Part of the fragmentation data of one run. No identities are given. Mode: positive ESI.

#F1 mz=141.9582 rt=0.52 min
(75.990, 0.05)
(94.028, 0.06)
(94.047, 0.06)
(95.061, 0.12)
(98.005, 0.05)
(112.021, 0.40)
(113.030, 1.00)
(116.967, 0.05)
(126.037, 0.44)
(127.042, 0.07)

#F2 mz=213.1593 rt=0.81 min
(118.064, 0.18)
(119.063, 0.19)
(120.045, 0.31)
(120.080, 1.00)
(134.059, 0.24)
(135.029, 0.29)
(140.069, 0.17)
(148.075, 0.61)
(168.114, 0.17)
(176.071, 0.98)

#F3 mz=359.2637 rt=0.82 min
(120.079, 0.24)
(129.101, 0.50)
(136.076, 0.30)
(138.054, 1.00)
(144.066, 0.39)
(221.053, 0.29)
(243.076, 0.24)
(323.063, 0.26)
(341.077, 0.36)
(343.086, 0.26)

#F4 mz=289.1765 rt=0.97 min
(129.104, 0.25)
(130.049, 0.28)
(130.065, 0.29)
(137.043, 0.38)
(143.116, 0.45)
(146.059, 0.25)
(152.070, 0.39)
(156.061, 0.24)
(189.123, 0.30)
(289.175, 1.00)

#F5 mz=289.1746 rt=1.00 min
(101.059, 0.29)
(110.073, 0.26)
(136.075, 0.34)
(137.059, 0.20)
(147.114, 0.23)
(155.055, 0.28)
(174.074, 0.20)
(189.122, 0.20)
(202.087, 0.19)
(289.174, 1.00)

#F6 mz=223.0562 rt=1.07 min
(107.061, 0.29)
(108.067, 0.70)
(120.080, 0.20)
(134.059, 0.39)
(170.070, 0.13)
(185.082, 1.00)
(186.089, 0.85)
(187.091, 0.29)
(221.058, 0.25)
(223.057, 0.16)

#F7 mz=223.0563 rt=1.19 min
(108.068, 0.82)
(134.060, 0.88)
(135.032, 1.00)
(153.041, 0.38)
(160.989, 0.44)
(161.106, 0.59)
(185.081, 0.54)
(186.090, 0.69)
(188.070, 0.36)
(190.083, 0.43)

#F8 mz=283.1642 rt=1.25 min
(135.029, 0.29)
(136.039, 0.26)
(153.075, 0.16)
(154.050, 0.13)
(183.113, 0.56)
(202.050, 0.16)
(212.051, 0.14)
(221.082, 0.16)
(248.055, 0.19)
(283.166, 1.00)

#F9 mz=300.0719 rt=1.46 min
(120.043, 0.24)
(135.031, 0.11)
(136.078, 0.07)
(144.081, 0.06)
(148.039, 1.00)
(149.041, 0.13)
(152.044, 0.10)
(166.051, 0.40)
(188.036, 0.05)
(285.093, 0.05)

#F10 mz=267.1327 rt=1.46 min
(120.081, 1.00)
(122.057, 0.22)
(122.098, 0.22)
(146.017, 0.20)
(158.061, 0.25)
(174.062, 0.21)
(177.054, 0.22)
(178.093, 0.20)
(186.053, 0.35)
(252.119, 0.23)

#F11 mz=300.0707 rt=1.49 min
(120.044, 0.17)
(121.050, 0.07)
(135.030, 0.13)
(148.039, 1.00)
(149.040, 0.16)
(152.045, 0.10)
(154.050, 0.11)
(166.049, 0.52)
(224.006, 0.08)
(285.082, 0.09)

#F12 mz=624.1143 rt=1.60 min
(385.067, 0.08)
(393.972, 0.06)
(447.072, 0.08)
(455.987, 0.04)
(475.998, 0.06)
(477.988, 0.07)
(540.007, 0.12)
(558.015, 0.08)
(622.028, 1.00)
(622.143, 0.05)

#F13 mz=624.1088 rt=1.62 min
(385.068, 0.12)
(393.967, 0.06)
(403.081, 0.05)
(413.978, 0.05)
(447.068, 0.05)
(475.985, 0.05)
(477.981, 0.05)
(540.000, 0.12)
(558.013, 0.07)
(622.023, 1.00)

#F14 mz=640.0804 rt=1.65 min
(196.059, 0.09)
(381.033, 0.09)
(383.030, 0.82)
(384.032, 0.22)
(401.036, 0.14)
(427.017, 0.50)
(428.022, 0.16)
(444.022, 0.22)
(445.029, 1.00)
(446.031, 0.24)

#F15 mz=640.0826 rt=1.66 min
(134.059, 0.15)
(196.057, 0.14)
(267.989, 0.16)
(383.032, 0.88)
(384.032, 0.17)
(401.039, 0.26)
(427.023, 0.54)
(444.024, 0.22)
(445.030, 1.00)
(446.034, 0.34)

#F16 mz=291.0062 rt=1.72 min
(119.048, 0.29)
(132.044, 0.22)
(147.043, 1.00)
(151.979, 0.24)
(177.995, 0.17)
(178.050, 0.16)
(196.004, 0.32)
(205.989, 0.69)
(208.029, 0.16)
(224.001, 0.85)

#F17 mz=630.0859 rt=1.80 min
(136.056, 0.18)
(147.080, 0.23)
(178.049, 0.36)
(196.061, 1.00)
(240.025, 0.67)
(241.031, 0.22)
(415.071, 0.56)
(416.069, 0.19)
(482.974, 0.24)
(499.991, 0.22)

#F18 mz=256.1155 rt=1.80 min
(108.043, 0.21)
(136.040, 0.64)
(136.071, 0.09)
(148.040, 0.15)
(150.055, 0.09)
(152.068, 0.10)
(178.050, 1.00)
(179.053, 0.19)
(196.059, 0.32)
(196.091, 0.10)

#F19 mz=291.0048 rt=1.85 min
(119.046, 0.22)
(132.044, 0.25)
(146.059, 0.18)
(147.043, 1.00)
(149.999, 0.20)
(177.996, 0.26)
(196.005, 0.18)
(205.989, 0.74)
(223.999, 0.43)
(230.078, 0.17)

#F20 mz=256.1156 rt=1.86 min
(108.044, 0.28)
(110.060, 0.09)
(136.040, 0.77)
(137.039, 0.14)
(138.066, 0.11)
(148.039, 0.15)
(166.049, 0.11)
(178.049, 1.00)
(196.060, 0.38)
(197.058, 0.13)

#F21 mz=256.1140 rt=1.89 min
(107.048, 0.10)
(108.044, 0.25)
(110.061, 0.11)
(126.054, 0.11)
(136.039, 1.00)
(152.073, 0.13)
(178.049, 0.94)
(179.051, 0.20)
(196.058, 0.44)
(197.061, 0.09)

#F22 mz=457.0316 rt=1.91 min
(108.044, 0.25)
(145.076, 0.24)
(170.058, 0.43)
(188.069, 1.00)
(196.059, 0.55)
(210.162, 0.25)
(223.070, 0.40)
(263.060, 0.23)
(362.146, 0.22)
(395.027, 0.35)

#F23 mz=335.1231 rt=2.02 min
(120.082, 0.37)
(136.040, 0.33)
(203.996, 0.42)
(205.991, 0.71)
(208.978, 0.45)
(224.000, 1.00)
(225.002, 0.36)
(267.988, 0.30)
(300.090, 0.33)
(317.115, 0.35)

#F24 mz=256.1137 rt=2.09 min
(48.027, 0.08)
(108.045, 0.19)
(136.038, 1.00)
(137.039, 0.19)
(148.037, 0.10)
(152.998, 0.14)
(178.049, 0.75)
(179.049, 0.15)
(196.062, 0.43)
(197.070, 0.09)

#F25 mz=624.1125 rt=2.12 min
(270.029, 0.06)
(385.070, 0.06)
(393.971, 0.04)
(403.079, 0.08)
(447.072, 0.05)
(455.986, 0.06)
(477.988, 0.09)
(540.005, 0.18)
(558.014, 0.06)
(622.030, 1.00)

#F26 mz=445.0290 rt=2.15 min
(134.058, 0.26)
(178.047, 0.18)
(205.989, 0.20)
(223.997, 0.29)
(249.977, 0.21)
(267.987, 0.20)
(365.018, 0.20)
(383.029, 1.00)
(384.029, 0.24)
(427.014, 0.18)

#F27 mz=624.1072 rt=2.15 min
(351.955, 0.06)
(385.065, 0.14)
(393.962, 0.07)
(403.079, 0.06)
(447.066, 0.09)
(475.993, 0.05)
(477.986, 0.08)
(540.000, 0.21)
(558.015, 0.07)
(622.024, 1.00)

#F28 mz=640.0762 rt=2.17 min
(267.985, 0.16)
(381.028, 0.11)
(383.026, 0.65)
(384.028, 0.23)
(401.037, 0.26)
(427.016, 0.56)
(428.019, 0.14)
(444.019, 0.21)
(445.025, 1.00)
(446.024, 0.28)

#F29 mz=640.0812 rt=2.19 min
(134.058, 0.10)
(267.987, 0.12)
(383.028, 0.82)
(384.032, 0.21)
(401.038, 0.16)
(427.016, 0.58)
(428.021, 0.10)
(444.022, 0.18)
(445.029, 1.00)
(446.032, 0.24)

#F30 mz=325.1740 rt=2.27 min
(111.024, 0.26)
(120.043, 0.30)
(136.037, 0.30)
(155.077, 0.24)
(161.108, 0.25)
(166.045, 0.25)
(196.061, 0.27)
(207.110, 1.00)
(210.108, 0.26)
(325.172, 0.95)

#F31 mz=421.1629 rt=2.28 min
(178.047, 0.76)
(188.068, 0.93)
(196.059, 0.85)
(206.080, 0.84)
(224.089, 0.81)
(225.087, 0.37)
(226.106, 0.67)
(229.064, 0.43)
(230.041, 0.70)
(421.165, 1.00)

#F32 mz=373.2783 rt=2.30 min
(124.074, 0.23)
(129.100, 1.00)
(160.040, 0.23)
(178.048, 0.44)
(196.054, 0.43)
(197.164, 0.22)
(199.178, 0.25)
(242.184, 0.22)
(244.015, 0.22)
(371.185, 0.31)

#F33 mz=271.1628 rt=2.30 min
(108.044, 0.17)
(136.074, 0.16)
(137.077, 0.32)
(157.100, 0.19)
(166.086, 0.17)
(171.108, 0.31)
(173.015, 0.16)
(178.047, 0.19)
(226.042, 0.58)
(271.164, 1.00)

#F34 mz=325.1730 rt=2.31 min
(136.036, 0.20)
(178.048, 0.32)
(184.039, 0.24)
(186.092, 0.16)
(189.101, 0.22)
(207.111, 1.00)
(208.027, 0.30)
(208.114, 0.15)
(232.139, 0.16)
(325.176, 0.59)

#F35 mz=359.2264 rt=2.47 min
(138.091, 0.47)
(140.068, 0.32)
(148.037, 0.34)
(169.128, 0.41)
(182.130, 0.55)
(183.111, 1.00)
(196.143, 0.95)
(197.129, 0.62)
(200.128, 0.39)
(201.125, 0.60)

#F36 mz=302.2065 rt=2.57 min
(110.068, 0.22)
(120.082, 0.22)
(136.037, 0.22)
(143.117, 1.00)
(157.131, 0.38)
(159.090, 0.25)
(174.088, 0.25)
(204.064, 0.25)
(211.114, 0.27)
(283.108, 0.21)

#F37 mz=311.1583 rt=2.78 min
(130.070, 0.15)
(190.048, 0.13)
(193.097, 0.46)
(209.127, 0.21)
(211.051, 0.34)
(211.108, 0.30)
(267.135, 0.14)
(293.152, 0.15)
(309.182, 0.20)
(311.160, 1.00)

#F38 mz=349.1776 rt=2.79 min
(110.072, 0.56)
(129.102, 0.33)
(136.076, 0.35)
(193.078, 0.30)
(228.124, 0.30)
(299.103, 0.64)
(311.105, 0.43)
(331.127, 1.00)
(347.152, 0.37)
(349.179, 0.91)

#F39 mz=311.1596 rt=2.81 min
(111.057, 0.14)
(112.039, 0.19)
(165.049, 0.11)
(193.097, 0.35)
(209.128, 0.11)
(211.053, 0.30)
(211.107, 0.52)
(212.059, 0.15)
(293.151, 0.14)
(311.160, 1.00)

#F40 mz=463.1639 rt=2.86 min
(120.081, 0.21)
(122.071, 1.00)
(123.078, 0.64)
(129.101, 0.16)
(137.081, 0.19)
(139.097, 0.24)
(203.070, 0.15)
(219.123, 0.17)
(231.113, 0.16)
(463.165, 0.89)

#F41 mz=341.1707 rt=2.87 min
(129.102, 0.32)
(130.063, 0.22)
(137.024, 0.35)
(148.038, 0.21)
(205.096, 0.58)
(241.120, 0.32)
(265.048, 0.24)
(283.057, 0.31)
(339.217, 0.17)
(341.168, 1.00)

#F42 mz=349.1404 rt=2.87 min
(110.071, 0.90)
(120.080, 1.00)
(129.103, 0.64)
(136.074, 0.59)
(223.089, 0.51)
(299.100, 0.69)
(329.118, 0.66)
(331.126, 0.63)
(347.134, 0.76)
(347.165, 0.56)

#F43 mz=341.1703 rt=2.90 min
(130.062, 0.28)
(148.042, 0.22)
(150.093, 0.26)
(205.096, 0.32)
(237.054, 0.29)
(241.117, 0.51)
(255.064, 0.24)
(265.047, 0.30)
(283.061, 0.41)
(341.166, 1.00)

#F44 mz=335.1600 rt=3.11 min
(110.072, 0.20)
(120.080, 0.53)
(129.102, 0.24)
(135.054, 0.24)
(156.107, 0.21)
(225.068, 0.18)
(229.158, 0.18)
(235.107, 1.00)
(274.144, 0.19)
(335.159, 0.99)

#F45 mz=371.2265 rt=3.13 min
(110.073, 0.31)
(120.082, 0.32)
(129.103, 0.33)
(166.059, 0.32)
(186.115, 0.31)
(187.097, 0.31)
(188.070, 0.34)
(196.143, 1.00)
(214.156, 0.32)
(277.138, 0.32)

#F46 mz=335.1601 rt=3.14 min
(120.080, 0.17)
(135.055, 0.23)
(136.059, 0.06)
(136.076, 0.07)
(186.052, 0.06)
(222.046, 0.09)
(235.108, 0.97)
(236.111, 0.21)
(317.112, 0.06)
(335.160, 1.00)

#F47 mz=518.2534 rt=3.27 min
(120.079, 0.21)
(129.101, 0.28)
(136.077, 0.28)
(171.143, 0.16)
(178.048, 0.21)
(187.106, 1.00)
(188.110, 0.23)
(201.121, 0.23)
(209.089, 0.26)
(246.117, 0.19)

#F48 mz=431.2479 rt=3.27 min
(129.103, 0.50)
(143.115, 0.47)
(157.133, 0.90)
(173.128, 0.60)
(183.112, 0.84)
(185.126, 0.62)
(201.123, 0.53)
(221.126, 0.57)
(229.117, 1.00)
(229.155, 0.56)

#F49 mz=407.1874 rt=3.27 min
(110.073, 0.21)
(120.080, 0.29)
(129.100, 0.21)
(130.066, 0.16)
(136.077, 0.17)
(301.091, 0.30)
(319.102, 0.24)
(349.184, 0.36)
(391.124, 1.00)
(407.187, 0.95)

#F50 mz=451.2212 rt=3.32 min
(103.055, 0.09)
(120.081, 1.00)
(136.075, 0.15)
(141.065, 0.11)
(159.076, 0.10)
(180.068, 0.10)
(187.070, 0.08)
(217.094, 0.08)
(235.107, 0.19)
(265.155, 0.14)

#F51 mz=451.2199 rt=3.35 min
(120.080, 1.00)
(136.076, 0.21)
(141.064, 0.17)
(156.072, 0.15)
(180.064, 0.22)
(235.107, 0.22)
(261.123, 0.14)
(263.109, 0.16)
(265.154, 0.18)
(449.200, 0.15)

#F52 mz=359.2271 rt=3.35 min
(120.082, 0.33)
(138.090, 0.21)
(141.101, 0.34)
(155.117, 0.65)
(156.079, 0.18)
(162.055, 0.24)
(183.113, 0.63)
(200.139, 1.00)
(321.083, 0.29)
(325.175, 0.19)

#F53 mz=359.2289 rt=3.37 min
(110.070, 0.29)
(129.101, 0.24)
(138.091, 0.29)
(141.101, 0.67)
(155.118, 0.79)
(156.078, 0.24)
(166.086, 0.34)
(183.113, 0.47)
(200.140, 1.00)
(201.124, 0.23)

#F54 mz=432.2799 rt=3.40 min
(129.103, 0.23)
(133.085, 1.00)
(173.125, 0.20)
(177.112, 0.67)
(201.122, 0.29)
(215.141, 0.19)
(221.133, 0.25)
(245.105, 0.15)
(412.119, 0.17)
(430.198, 0.20)

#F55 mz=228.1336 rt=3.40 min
(152.056, 0.06)
(154.065, 0.39)
(155.065, 0.06)
(156.068, 0.05)
(161.060, 0.08)
(181.076, 1.00)
(182.077, 0.10)
(199.087, 0.55)
(200.089, 0.10)
(209.072, 0.05)

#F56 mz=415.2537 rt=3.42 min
(110.072, 0.45)
(129.104, 0.41)
(133.085, 1.00)
(134.097, 0.40)
(177.111, 0.46)
(190.084, 0.41)
(217.104, 0.35)
(229.154, 0.38)
(274.126, 0.40)
(397.101, 0.54)

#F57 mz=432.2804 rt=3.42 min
(129.101, 0.17)
(133.085, 1.00)
(136.076, 0.14)
(173.127, 0.11)
(177.112, 0.47)
(183.112, 0.11)
(217.080, 0.15)
(221.134, 0.11)
(257.127, 0.11)
(415.256, 0.20)

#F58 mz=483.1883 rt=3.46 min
(120.080, 0.39)
(130.065, 0.42)
(150.055, 1.00)
(152.067, 0.44)
(215.138, 0.45)
(263.117, 0.44)
(281.128, 0.63)
(290.123, 0.47)
(317.112, 0.37)
(481.251, 0.39)

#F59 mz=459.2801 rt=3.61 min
(120.079, 0.31)
(126.052, 0.36)
(129.101, 0.50)
(133.085, 1.00)
(136.077, 0.74)
(177.111, 0.83)
(189.085, 0.40)
(201.124, 0.42)
(215.136, 0.31)
(227.175, 0.39)

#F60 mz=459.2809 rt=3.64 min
(110.071, 0.22)
(129.102, 0.23)
(133.086, 1.00)
(134.095, 0.17)
(136.077, 0.16)
(171.074, 0.21)
(177.110, 0.73)
(199.179, 0.18)
(283.097, 0.25)
(325.107, 0.27)

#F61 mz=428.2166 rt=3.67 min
(120.081, 0.10)
(129.102, 0.08)
(136.075, 0.10)
(219.148, 0.07)
(255.113, 0.22)
(256.115, 0.07)
(273.124, 1.00)
(274.128, 0.22)
(291.131, 0.15)
(391.097, 0.07)

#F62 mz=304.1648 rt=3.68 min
(120.080, 0.45)
(145.052, 0.38)
(148.114, 0.36)
(160.076, 1.00)
(161.077, 0.48)
(272.116, 0.48)
(285.087, 0.51)
(286.070, 0.65)
(289.144, 0.68)
(304.168, 0.77)

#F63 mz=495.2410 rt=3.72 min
(129.102, 0.11)
(130.066, 0.07)
(136.077, 0.14)
(156.013, 0.08)
(180.102, 0.09)
(181.061, 0.07)
(201.122, 0.06)
(293.187, 0.08)
(437.239, 0.28)
(495.240, 1.00)

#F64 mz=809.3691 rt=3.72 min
(216.097, 0.26)
(231.099, 0.29)
(237.121, 0.46)
(244.092, 1.00)
(312.156, 0.20)
(343.162, 0.78)
(344.160, 0.21)
(426.203, 0.26)
(444.205, 0.24)
(555.242, 0.33)

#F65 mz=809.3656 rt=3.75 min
(231.096, 0.46)
(244.091, 1.00)
(245.095, 0.25)
(343.159, 0.69)
(378.168, 0.30)
(444.207, 0.31)
(467.209, 0.36)
(555.237, 0.40)
(573.260, 0.45)
(720.322, 0.31)

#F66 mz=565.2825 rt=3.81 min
(136.073, 0.08)
(156.012, 0.08)
(249.124, 0.05)
(253.094, 0.05)
(285.017, 0.06)
(303.165, 0.05)
(324.136, 0.06)
(328.123, 0.06)
(338.132, 0.05)
(565.282, 1.00)

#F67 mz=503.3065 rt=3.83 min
(133.085, 1.00)
(136.074, 0.43)
(175.121, 0.17)
(177.110, 0.51)
(180.105, 0.22)
(201.121, 0.17)
(215.141, 0.18)
(259.088, 0.16)
(287.127, 0.14)
(395.659, 0.23)

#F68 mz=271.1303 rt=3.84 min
(91.053, 0.37)
(145.018, 0.59)
(165.000, 1.00)
(172.076, 0.32)
(188.015, 0.46)
(189.045, 0.33)
(200.071, 0.35)
(228.065, 0.78)
(233.070, 0.39)
(256.058, 0.45)

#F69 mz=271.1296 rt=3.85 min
(91.054, 0.66)
(145.014, 0.37)
(164.998, 0.92)
(166.977, 0.39)
(174.073, 0.29)
(185.047, 0.33)
(200.068, 0.97)
(228.064, 0.58)
(233.069, 0.50)
(256.057, 1.00)

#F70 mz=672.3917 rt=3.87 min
(187.070, 0.54)
(199.180, 1.00)
(227.174, 0.54)
(242.150, 0.76)
(243.133, 0.57)
(260.161, 0.61)
(284.198, 0.50)
(315.129, 0.42)
(428.211, 0.43)
(672.392, 0.53)

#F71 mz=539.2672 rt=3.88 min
(120.080, 0.07)
(129.102, 0.12)
(136.076, 0.15)
(180.102, 0.07)
(215.141, 0.11)
(229.150, 0.10)
(481.265, 0.16)
(537.254, 0.12)
(537.296, 0.09)
(539.268, 1.00)

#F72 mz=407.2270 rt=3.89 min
(120.081, 1.00)
(136.071, 0.45)
(162.061, 0.25)
(166.085, 0.46)
(180.097, 0.22)
(186.093, 0.28)
(196.143, 0.71)
(197.129, 0.40)
(214.155, 0.24)
(231.112, 0.43)

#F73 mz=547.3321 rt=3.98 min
(120.081, 0.19)
(131.070, 0.13)
(133.085, 1.00)
(177.110, 0.35)
(178.114, 0.12)
(180.105, 0.11)
(187.084, 0.12)
(221.133, 0.11)
(227.102, 0.14)
(263.145, 0.11)

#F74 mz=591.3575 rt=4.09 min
(120.080, 0.12)
(133.086, 1.00)
(134.088, 0.14)
(148.060, 0.10)
(153.062, 0.16)
(157.133, 0.15)
(177.111, 0.41)
(221.135, 0.14)
(287.133, 0.10)
(289.077, 0.12)

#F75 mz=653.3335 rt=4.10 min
(116.071, 0.05)
(120.078, 0.04)
(136.075, 0.06)
(192.100, 0.04)
(203.096, 0.04)
(215.141, 0.04)
(250.107, 0.04)
(273.124, 0.13)
(430.231, 0.05)
(653.333, 1.00)

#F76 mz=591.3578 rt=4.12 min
(133.084, 1.00)
(166.045, 0.18)
(167.081, 0.16)
(177.111, 0.48)
(180.099, 0.25)
(201.121, 0.26)
(215.137, 0.24)
(221.135, 0.29)
(263.102, 0.18)
(591.352, 0.20)

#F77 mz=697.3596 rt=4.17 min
(134.096, 0.01)
(154.047, 0.01)
(164.107, 0.01)
(178.087, 0.01)
(180.101, 0.01)
(202.085, 0.01)
(229.123, 0.01)
(270.180, 0.01)
(331.131, 0.01)
(697.360, 1.00)

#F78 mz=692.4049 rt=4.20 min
(133.086, 0.89)
(155.072, 1.00)
(177.111, 0.81)
(180.098, 0.41)
(182.085, 0.43)
(199.092, 0.37)
(201.120, 0.42)
(230.111, 0.44)
(675.379, 0.56)
(676.383, 0.44)

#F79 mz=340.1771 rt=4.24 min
(132.080, 0.28)
(136.038, 0.30)
(137.059, 0.22)
(160.074, 0.88)
(165.070, 0.24)
(172.039, 0.51)
(180.102, 0.23)
(307.069, 0.89)
(322.117, 1.00)
(325.084, 0.54)

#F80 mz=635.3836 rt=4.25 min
(133.087, 0.29)
(136.072, 0.27)
(166.085, 0.28)
(177.111, 0.36)
(180.101, 0.25)
(182.080, 0.55)
(313.158, 0.21)
(315.133, 1.00)
(342.201, 0.23)
(448.223, 0.20)

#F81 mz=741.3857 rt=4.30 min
(120.082, 0.01)
(133.086, 0.01)
(156.076, 0.01)
(182.085, 0.01)
(229.152, 0.02)
(285.115, 0.01)
(337.216, 0.01)
(460.220, 0.01)
(739.319, 0.02)
(741.386, 1.00)

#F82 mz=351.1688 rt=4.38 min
(124.075, 0.35)
(136.078, 0.31)
(155.061, 0.30)
(157.064, 0.32)
(159.085, 0.31)
(180.100, 0.32)
(186.089, 0.32)
(196.097, 1.00)
(203.082, 0.28)
(212.098, 0.31)

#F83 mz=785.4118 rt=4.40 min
(130.085, 0.01)
(180.098, 0.01)
(257.076, 0.01)
(265.117, 0.01)
(295.128, 0.01)
(397.177, 0.03)
(782.400, 0.01)
(782.457, 0.01)
(783.297, 0.01)
(785.412, 1.00)

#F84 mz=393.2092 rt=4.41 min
(117.070, 0.08)
(118.064, 0.18)
(120.079, 0.07)
(130.064, 0.09)
(131.071, 0.06)
(144.079, 0.08)
(146.095, 0.06)
(164.070, 0.17)
(190.085, 0.71)
(351.169, 1.00)

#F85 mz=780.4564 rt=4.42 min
(99.044, 0.19)
(131.070, 0.13)
(133.085, 1.00)
(155.069, 0.23)
(173.084, 0.16)
(175.096, 0.13)
(177.113, 0.37)
(221.132, 0.11)
(261.133, 0.16)
(763.425, 0.18)

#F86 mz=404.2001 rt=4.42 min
(120.082, 0.48)
(133.064, 0.25)
(164.076, 0.27)
(174.089, 0.25)
(180.103, 0.64)
(188.070, 0.26)
(205.131, 0.29)
(267.121, 0.25)
(277.094, 0.29)
(404.199, 1.00)

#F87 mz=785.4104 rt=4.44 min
(129.098, 0.03)
(201.123, 0.04)
(226.109, 0.03)
(231.097, 0.03)
(245.113, 0.04)
(305.188, 0.04)
(317.112, 0.05)
(459.204, 0.03)
(482.203, 0.03)
(785.410, 1.00)

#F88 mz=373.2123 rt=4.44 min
(133.085, 0.88)
(136.073, 0.83)
(177.109, 0.74)
(180.100, 0.77)
(197.127, 0.60)
(201.124, 1.00)
(206.091, 0.67)
(252.105, 0.68)
(263.151, 0.61)
(354.123, 0.67)

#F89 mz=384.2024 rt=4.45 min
(119.087, 0.31)
(120.081, 0.40)
(158.097, 0.28)
(180.100, 0.27)
(193.101, 0.29)
(291.117, 0.32)
(304.096, 0.33)
(347.103, 1.00)
(365.110, 0.55)
(384.205, 0.84)

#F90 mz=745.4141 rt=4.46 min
(133.062, 0.02)
(180.099, 0.04)
(231.099, 0.02)
(242.148, 0.02)
(269.081, 0.02)
(272.116, 0.02)
(397.175, 0.03)
(742.381, 0.03)
(743.261, 0.02)
(745.415, 1.00)

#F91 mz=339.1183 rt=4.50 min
(120.083, 0.09)
(136.074, 0.49)
(152.052, 0.09)
(164.070, 1.00)
(165.070, 0.13)
(166.080, 0.11)
(170.106, 0.09)
(182.077, 0.24)
(213.078, 0.09)
(266.091, 0.10)

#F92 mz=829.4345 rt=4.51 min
(133.085, 0.02)
(177.113, 0.02)
(180.099, 0.03)
(182.080, 0.02)
(244.093, 0.02)
(301.114, 0.02)
(319.094, 0.02)
(441.228, 0.02)
(515.234, 0.02)
(829.436, 1.00)

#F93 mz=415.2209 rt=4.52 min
(120.083, 0.25)
(159.089, 0.62)
(162.088, 0.30)
(180.099, 1.00)
(251.089, 0.22)
(288.118, 0.22)
(301.154, 0.24)
(347.170, 0.31)
(349.179, 0.22)
(391.193, 0.32)

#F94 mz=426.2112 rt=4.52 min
(110.069, 0.14)
(120.081, 0.14)
(150.089, 0.14)
(180.101, 0.47)
(181.104, 0.20)
(210.111, 0.36)
(255.113, 0.12)
(273.120, 0.12)
(288.130, 0.11)
(426.211, 1.00)

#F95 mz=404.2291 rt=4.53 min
(130.085, 0.36)
(133.086, 1.00)
(144.076, 0.34)
(166.087, 0.33)
(177.114, 0.33)
(180.100, 0.48)
(205.089, 0.35)
(233.069, 0.49)
(240.111, 0.42)
(277.095, 0.44)

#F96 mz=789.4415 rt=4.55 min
(120.080, 0.02)
(133.085, 0.02)
(180.102, 0.05)
(201.125, 0.03)
(324.118, 0.02)
(638.233, 0.02)
(786.301, 0.04)
(786.412, 0.03)
(787.284, 0.02)
(789.441, 1.00)

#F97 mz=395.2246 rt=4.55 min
(133.087, 0.17)
(180.101, 0.47)
(190.085, 0.75)
(241.096, 0.25)
(259.105, 0.32)
(272.126, 0.51)
(351.168, 1.00)
(352.169, 0.23)
(354.191, 0.17)
(381.177, 0.28)

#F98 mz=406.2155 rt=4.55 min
(120.081, 0.19)
(144.079, 0.23)
(159.086, 0.16)
(180.100, 0.41)
(198.084, 0.14)
(208.102, 0.15)
(218.082, 0.14)
(309.090, 0.16)
(373.087, 0.14)
(406.214, 1.00)

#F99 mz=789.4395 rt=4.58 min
(180.100, 0.28)
(189.089, 0.07)
(244.084, 0.07)
(305.183, 0.09)
(341.111, 0.09)
(431.170, 0.08)
(471.258, 0.08)
(551.236, 0.07)
(786.419, 0.11)
(789.440, 1.00)

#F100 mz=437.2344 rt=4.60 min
(180.100, 0.70)
(204.104, 0.35)
(295.141, 0.56)
(347.168, 0.47)
(391.198, 0.33)
(400.089, 1.00)
(401.091, 0.45)
(418.101, 0.98)
(435.219, 0.48)
(437.231, 0.35)

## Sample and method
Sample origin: Homo sapiens
Acquired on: maXis
Study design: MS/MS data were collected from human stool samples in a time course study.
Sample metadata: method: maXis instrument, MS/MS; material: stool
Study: Human Stool Study from Human Stool
